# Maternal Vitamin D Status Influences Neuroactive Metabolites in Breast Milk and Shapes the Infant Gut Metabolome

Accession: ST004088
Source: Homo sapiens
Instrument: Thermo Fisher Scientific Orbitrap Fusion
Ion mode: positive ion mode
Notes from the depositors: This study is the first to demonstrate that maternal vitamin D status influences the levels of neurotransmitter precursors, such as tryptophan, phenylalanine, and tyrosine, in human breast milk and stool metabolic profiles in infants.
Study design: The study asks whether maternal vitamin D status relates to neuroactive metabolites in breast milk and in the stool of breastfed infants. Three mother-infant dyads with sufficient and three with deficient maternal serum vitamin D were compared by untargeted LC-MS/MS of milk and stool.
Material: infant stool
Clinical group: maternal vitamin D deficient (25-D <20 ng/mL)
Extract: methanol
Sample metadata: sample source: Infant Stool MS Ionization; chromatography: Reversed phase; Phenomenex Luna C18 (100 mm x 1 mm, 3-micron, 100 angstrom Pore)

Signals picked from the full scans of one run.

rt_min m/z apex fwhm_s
17.68 247.1216 1.5e5 15
17.68 337.2526 1.4e5 11
17.68 452.3365 1.0e5 11
17.68 477.3318 3.9e4 8
17.69 246.1214 1.0e5 14
17.69 375.3004 3.8e4 5
17.69 319.2419 2.7e4 9
17.70 503.2322 1.2e5 15
17.70 506.2404 7.8e4 14
17.70 129.0546 7.0e4 4
17.70 398.3262 5.9e4 10
17.70 420.2795 3.1e4 8
17.71 431.2764 1.8e5 13
17.71 428.2680 1.8e5 11
17.71 409.2946 1.5e5 8
17.71 353.2477 1.2e5 12
17.71 436.7559 1.0e5 9
17.71 376.2827 9.6e4 11
17.71 632.4105 7.5e4 10
17.71 248.1193 6.7e4 14
17.71 428.3273 6.1e4 11
17.71 468.3314 5.6e4 10
17.71 373.3068 3.9e4 6
17.71 425.2895 3.8e4 9
17.71 509.2184 2.9e4 13
17.71 313.2161 2.8e4 10
17.71 373.2426 2.8e4 5
17.72 407.2789 1.5e5 10
17.72 424.3054 7.6e4 12
17.72 438.7537 5.1e4 11
17.72 265.1511 3.4e4 24
17.72 435.7560 3.4e4 11
17.72 300.3260 3.3e4 10
17.73 256.1269 3.6e4 15
17.74 432.2798 5.4e4 15
17.74 508.2358 3.2e4 15
17.74 354.2510 3.0e4 10
17.75 544.2586 1.6e5 15
17.75 545.3115 4.1e4 8
17.75 253.6242 3.5e4 11
17.75 373.1846 3.1e4 9
17.76 355.2760 9.4e4 5
17.76 355.2811 3.1e4 12
17.82 468.3790 4.2e4 8
17.82 395.1882 3.6e4 10
17.83 332.3311 3.1e4 8
17.85 371.3285 5.6e4 17
17.86 549.2376 3.7e4 9
17.89 435.3465 1.4e5 21
17.89 294.6507 4.3e4 7
17.89 299.2369 3.7e4 7
17.91 330.3366 7.8e4 9
17.92 400.3287 5.0e4 8
17.94 294.7510 8.9e4 15
17.98 469.2250 1.5e5 21
17.99 409.2946 7.8e4 11
17.99 319.1903 6.7e4 9
18.02 249.2060 1.4e5 11
18.02 271.1879 8.0e4 10
18.02 444.3680 7.6e4 9
18.02 450.3575 5.0e4 8
18.02 172.1696 3.7e4 10
18.03 294.2638 7.1e4 9
18.03 420.3209 3.8e4 25
18.05 225.1485 4.5e4 10
18.05 450.3210 3.8e4 10
18.06 418.3394 9.4e4 16
18.06 137.9875 6.2e4 143
18.07 497.2926 7.3e4 24
18.07 470.3836 5.6e4 13
18.08 400.3287 6.4e4 10
18.10 381.3150 7.1e4 14
18.10 371.3288 5.7e4 15
18.10 357.2788 4.8e4 12
18.13 128.9508 1.0e5 248
18.13 595.3389 3.9e4 9
18.13 297.2424 2.8e4 13
18.14 333.2635 4.6e4 8
18.17 539.1107 2.7e4 9
18.18 413.3736 6.0e4 8
18.18 176.9719 5.7e4 251
18.18 199.9879 4.5e4 248
18.19 415.3205 3.9e4 17
18.20 204.9668 3.1e4 142
18.23 589.3012 1.2e5 10
18.24 156.9660 2.9e4 141
18.25 407.3266 5.9e4 10
18.26 390.2718 2.7e4 12
18.28 583.2543 3.2e4 10
18.29 401.3048 1.0e5 10
18.29 596.3766 3.1e4 9
18.30 623.4076 9.2e4 9
18.31 383.2943 4.0e4 10
18.32 184.9609 3.4e4 141
18.32 408.2929 2.8e4 9
18.33 595.3733 7.9e4 9
18.34 371.3290 5.9e4 22
18.34 110.0201 3.6e4 138
18.37 190.1339 9.4e4 12
18.39 604.4134 3.6e4 12
18.39 452.2752 2.9e4 9
18.41 146.9613 3.0e4 220
18.43 441.3796 3.7e4 9
18.43 491.3297 7.8e4 29
18.44 374.2357 3.9e4 14
18.50 117.9595 2.7e4 337
18.53 613.3936 6.6e4 10
18.54 595.3832 2.7e4 10
18.56 471.2407 1.2e5 13
18.56 453.2302 4.0e4 14
18.58 481.3156 3.3e4 11
18.59 445.2946 9.4e4 10
18.59 414.3576 6.6e4 20
18.59 463.3051 3.7e4 10
18.62 371.2589 4.3e4 12
18.63 467.3364 9.3e4 10
18.63 432.3187 9.8e4 10
18.63 331.2478 5.5e4 11
18.64 295.2267 3.3e4 25
18.65 449.3259 8.7e4 10
18.65 484.3629 3.8e4 10
18.66 413.3048 7.8e4 10
18.66 452.3731 5.8e4 9
18.67 177.0546 5.5e4 12
18.67 313.2373 4.7e4 12
18.67 532.2934 2.9e4 13
18.68 149.0233 1.2e5 19
18.69 223.0965 3.8e4 12
18.70 369.2789 8.1e4 9
18.72 500.3036 5.1e4 21
18.72 405.2998 4.4e4 9
18.74 556.3625 1.4e5 9
18.79 619.3070 5.1e4 15
18.79 435.3466 2.8e4 27
18.80 371.3289 5.4e4 12
18.82 356.3523 2.8e4 8
18.83 209.1536 1.7e5 16
18.86 429.2996 3.2e4 10
18.87 515.3032 6.4e4 27
18.87 550.3402 5.0e4 28
18.87 479.2821 4.0e4 27
18.88 533.3136 1.7e5 27
18.89 393.2975 8.3e4 84
18.94 251.2005 3.2e4 13
18.95 371.3261 8.2e4 7
18.95 265.1322 3.1e4 10
18.96 556.3835 7.1e4 10
18.96 309.6693 4.3e4 9
18.96 521.3468 3.3e4 10
18.97 582.3814 4.0e4 9
18.99 400.2514 3.5e4 12
19.02 541.2802 4.0e4 9
19.03 384.2673 5.5e4 11
19.03 179.1067 4.9e4 13
19.03 595.3831 3.1e4 12
19.03 330.2638 3.0e4 9
19.05 533.4307 3.6e4 10
19.07 252.9971 5.8e4 11
19.07 245.2263 3.5e4 8
19.08 263.2369 1.8e5 9
19.08 251.0001 1.0e5 11
19.08 339.2505 8.5e4 8
19.08 374.0627 5.4e4 9
19.09 613.3934 5.8e4 11
19.09 633.5287 5.3e4 7
19.10 372.0658 6.9e4 7
19.10 411.2064 4.3e4 9
19.10 198.6247 3.3e4 10
19.10 362.3265 3.1e4 8
19.12 400.3783 5.1e4 9
19.13 482.2280 4.1e4 9
19.13 201.9927 2.8e4 9
19.14 252.1230 4.1e4 9
19.14 358.3680 2.8e4 8
19.19 371.3280 5.4e4 11
19.20 236.1062 6.9e4 3
19.25 228.6218 3.4e4 11
19.25 362.2725 9.9e4 16
19.25 475.1758 5.9e4 10
19.25 402.7148 4.6e4 7
19.25 403.2180 4.5e4 7
19.26 235.6024 1.3e5 9
19.26 414.2151 6.9e4 12
19.27 257.6198 4.1e4 11
19.28 238.1042 6.2e4 10
19.28 444.2964 4.0e4 12
19.28 463.3273 3.0e4 17
19.28 405.2168 2.7e4 7
19.29 237.1065 1.5e5 11
19.29 228.1201 1.4e5 10
19.29 236.1063 1.3e5 9
19.29 437.3118 1.1e5 15
19.29 404.2191 7.3e4 7
19.29 348.1216 4.0e4 10
19.30 395.2327 7.3e4 7
19.30 216.6122 4.0e4 10
19.30 121.0648 2.9e4 13
19.31 207.6068 3.2e4 10
19.31 235.6079 2.8e4 9
19.36 371.3284 5.8e4 12
19.36 377.2558 2.8e4 3
19.37 376.2701 5.0e4 3
19.42 413.3047 3.0e4 9
19.44 387.1930 4.5e4 10
19.48 371.3312 5.0e4 6
19.48 371.3339 2.8e4 3
19.49 351.1802 5.3e4 10
19.51 376.2512 3.3e4 8
19.53 454.3887 9.6e4 10
19.53 371.3290 5.9e4 3
19.57 416.3732 9.1e4 153
19.60 415.3205 7.2e4 12
19.63 401.3412 3.2e4 14
19.63 159.1492 2.8e4 10
19.64 319.1903 7.0e4 11
19.64 320.1982 5.3e4 10
19.65 468.3080 2.8e4 9
19.70 432.2378 6.0e4 10
19.70 534.3171 3.7e4 28
19.72 415.2113 1.8e5 10
19.73 315.2529 2.8e4 11
19.74 460.2690 5.3e4 10
19.76 371.2577 3.5e4 9
19.77 533.3137 1.2e5 28
19.77 295.1903 5.0e4 10
19.78 202.1802 4.8e4 682
19.78 448.2513 2.8e4 10
19.80 183.0805 3.0e4 12
19.86 158.9861 4.0e4 416
19.86 428.3813 3.1e4 321
19.87 156.9907 9.5e4 418
19.87 129.0546 8.2e4 141
19.92 371.3293 6.4e4 13
19.98 415.2841 3.1e4 9
20.00 384.3340 4.1e4 26
20.00 250.1186 3.7e4 10
20.00 315.2529 3.1e4 9
20.01 419.3518 6.4e4 8
20.02 279.2318 3.5e4 10
20.03 437.3622 5.1e4 9
20.04 401.3413 4.2e4 10
20.05 297.2424 1.1e5 10
20.05 251.1642 3.5e4 10
20.05 357.2890 3.4e4 5
20.07 357.2620 4.0e4 10
20.11 248.1295 7.6e4 13
20.13 487.2374 7.6e4 14
20.13 492.2411 2.7e4 12
20.13 440.2686 3.0e4 9
20.15 357.2649 6.8e4 7
20.15 477.2519 5.9e4 12
20.15 616.4034 3.4e4 8
20.15 462.2860 2.8e4 10
20.15 492.2163 7.7e4 14
20.15 490.2457 6.5e4 14
20.15 488.2447 4.1e4 12
20.15 357.2961 2.9e4 7
20.15 249.1272 2.9e4 13
20.16 357.2916 6.1e4 7
20.22 502.2828 6.8e4 18
20.22 402.2671 3.3e4 18
20.32 174.1277 4.2e4 12
20.33 440.2768 5.7e4 11
20.33 481.2978 4.9e4 50
20.35 219.1128 3.5e4 10
20.39 410.2722 6.6e4 12
20.41 371.3293 5.9e4 9
20.42 387.2892 9.9e4 9
20.42 463.2873 3.5e4 23
20.42 369.2789 3.4e4 11
20.43 405.2997 4.3e4 11
20.44 244.2271 3.2e4 13
20.45 129.0546 8.6e4 27
20.45 210.1852 4.6e4 10
20.46 399.3256 2.9e4 22
20.52 386.3991 9.5e4 9
20.52 371.3293 5.9e4 14
20.52 227.2005 4.0e4 12
20.54 129.0546 8.8e4 10
20.58 419.3518 6.0e4 13
20.60 374.2768 8.6e4 24
20.60 365.3204 3.4e4 15
20.62 437.3622 4.5e4 10
20.68 377.1955 7.0e4 10
20.68 456.4044 5.0e4 10
20.69 170.0964 8.4e4 14
20.69 441.2803 3.2e4 11
20.72 440.2769 1.5e5 11
20.72 129.0546 8.8e4 9
20.78 395.2943 4.2e4 14
20.79 413.3048 1.4e5 10
20.80 415.3204 1.7e5 13
20.80 397.3099 3.9e4 13
20.80 431.3153 3.1e4 13
20.81 371.3296 5.8e4 12
20.83 433.3309 3.0e4 13
20.84 258.2427 3.3e4 11
20.90 129.0546 8.8e4 19
20.90 371.3318 5.6e4 13
20.92 429.2995 7.8e4 11
20.92 465.3206 4.6e4 11
20.93 490.4250 7.0e4 11
20.93 447.3102 2.9e4 9
20.96 532.2933 3.0e4 17
21.02 229.0859 1.1e5 11
21.09 563.3418 3.5e4 16
21.11 403.2800 4.4e4 9
21.15 358.2952 7.8e4 9
21.15 200.9724 4.0e4 269
21.15 399.3580 3.6e4 10
21.16 253.1798 5.2e4 12
21.16 197.1536 3.0e4 15
21.21 371.3010 4.7e4 8
21.23 129.0546 9.6e4 6
21.24 299.2580 1.1e5 10
21.24 281.2475 6.0e4 12
21.24 400.4147 4.1e4 9
21.27 129.0546 8.9e4 3
21.29 401.2837 5.2e4 9
21.31 421.2946 3.0e4 9
21.32 129.0546 9.2e4 2
21.34 547.2929 3.8e4 32
21.35 293.2111 3.6e4 24
21.35 392.2542 3.3e4 10
21.36 485.2199 2.9e4 18
21.41 424.2820 8.2e4 11
21.42 129.0546 9.1e4 9
21.43 124.0870 8.3e4 249
21.45 371.3008 5.1e4 11
21.45 431.3516 3.1e4 11
21.45 454.2925 3.0e4 12
21.46 219.1955 7.3e4 10
21.48 371.3020 4.0e4 4
21.49 497.2926 4.4e4 30
21.53 129.0546 9.6e4 15
21.55 496.3393 1.2e5 12
21.55 539.1106 3.3e4 11
21.57 430.3160 3.7e4 10
21.58 200.2009 2.8e4 19
21.59 136.0216 1.8e5 151
21.61 211.1693 3.4e4 20
21.66 401.3048 5.7e4 10
21.67 437.3258 3.1e4 9
21.73 165.9829 3.0e4 233
21.74 129.0546 9.7e4 3
21.74 223.9884 6.3e4 276
21.78 371.3291 4.9e4 11
21.79 129.0546 9.5e4 5
21.79 449.3259 5.2e4 11
21.82 149.0233 1.3e5 14
21.82 279.1590 9.9e4 12
21.83 167.0339 4.7e4 10
21.83 481.2978 3.5e4 57
21.85 371.2574 6.9e4 11
21.95 129.0546 9.1e4 3
21.96 414.4304 1.0e5 10
21.99 280.2352 4.6e4 19
21.99 371.3008 4.8e4 5
21.99 496.3165 2.9e4 9
22.02 295.6426 7.8e4 12
22.02 298.1444 5.3e4 12
22.02 371.3030 3.4e4 2
22.03 267.6470 9.9e4 11
22.03 518.3211 3.8e4 11
22.03 373.2695 3.8e4 10
22.04 297.1467 1.3e5 12
22.04 402.3212 5.0e4 10
22.11 233.1536 7.5e4 11
22.11 371.3293 5.0e4 18
22.14 484.4356 3.0e4 9
22.18 129.0546 9.9e4 18
22.19 388.3420 5.4e4 317
22.20 327.0780 3.4e4 13
22.21 367.1805 4.6e4 10
22.22 219.2107 7.7e4 9
22.22 370.1886 4.5e4 11
22.22 371.3009 4.3e4 8
22.22 545.4768 2.8e4 7
22.30 313.2736 1.1e5 11
22.30 331.2842 9.7e4 11
22.30 416.3156 3.7e4 32
22.33 567.3897 4.7e4 9
22.35 450.2975 1.6e5 11
22.35 212.0529 6.5e4 11
22.36 566.3865 1.2e5 11
22.36 534.3170 8.2e4 32
22.36 355.2631 4.4e4 10
22.36 358.2952 4.0e4 9
22.36 340.2845 3.4e4 10
22.36 550.3401 3.0e4 26
22.37 373.2735 5.4e4 29
22.38 289.1539 3.1e4 11
22.39 129.0546 1.0e5 5
22.40 515.3031 5.7e4 28
22.40 316.2482 2.7e4 11
22.42 299.2580 2.9e4 14
22.47 479.2603 4.2e4 13
22.49 129.0546 1.0e5 4
22.51 211.1805 1.7e5 11
22.51 100.5100 5.3e4 417
